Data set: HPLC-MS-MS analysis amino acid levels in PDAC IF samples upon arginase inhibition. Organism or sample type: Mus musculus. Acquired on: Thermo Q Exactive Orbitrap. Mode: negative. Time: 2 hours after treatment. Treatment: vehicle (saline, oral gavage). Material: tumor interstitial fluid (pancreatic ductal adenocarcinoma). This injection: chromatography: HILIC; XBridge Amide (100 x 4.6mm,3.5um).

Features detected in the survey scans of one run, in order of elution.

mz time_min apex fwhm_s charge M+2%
92.928 11.40 2.2e5 91 - -
94.925 11.40 1.5e5 23 - -
241.030 11.40 3.8e4 102 - -
119.073 11.40 2.8e4 28 - -
227.990 11.40 1.8e4 12 - -
132.954 11.43 4.2e4 14 - -
156.985 11.43 3.5e4 32 - -
119.031 11.43 2.8e4 31 - -
154.995 11.43 2.1e4 38 - -
130.082 11.43 2.0e4 104 - -
125.900 11.45 3.6e4 8 - -
140.972 11.45 3.3e4 78 - -
140.986 11.48 3.1e4 27 - -
121.013 11.48 2.2e4 49 - -
140.998 11.48 2.2e4 43 - -
114.936 11.50 5.2e4 14 - -
156.985 11.50 3.4e4 9 - -
267.090 11.50 2.1e4 74 - -
135.921 11.50 1.7e4 23 - -
132.954 11.53 3.5e4 11 - -
201.136 11.53 3.4e4 29 - -
294.961 11.53 1.9e4 17 - -
312.898 11.53 1.9e4 40 - -
154.997 11.53 1.8e4 38 - -
167.021 11.55 2.6e4 22 - -
140.973 11.55 2.4e4 18 - -
125.900 11.58 4.5e4 11 - -
89.015 11.58 3.8e4 25 - -
214.922 11.58 3.8e4 61 - -
270.935 11.58 2.4e4 86 - -
140.998 11.58 2.3e4 29 - -
89.036 11.58 2.2e4 25 - -
178.840 11.58 2.1e4 45 - -
134.895 11.61 6.8e5 34 - -
114.056 11.61 6.6e5 19 - -
158.993 11.61 2.1e5 84 - -
198.909 11.61 1.0e5 14 - -
99.971 11.61 5.0e4 76 - -
314.980 11.61 4.1e4 101 - -
268.779 11.61 3.5e4 80 - -
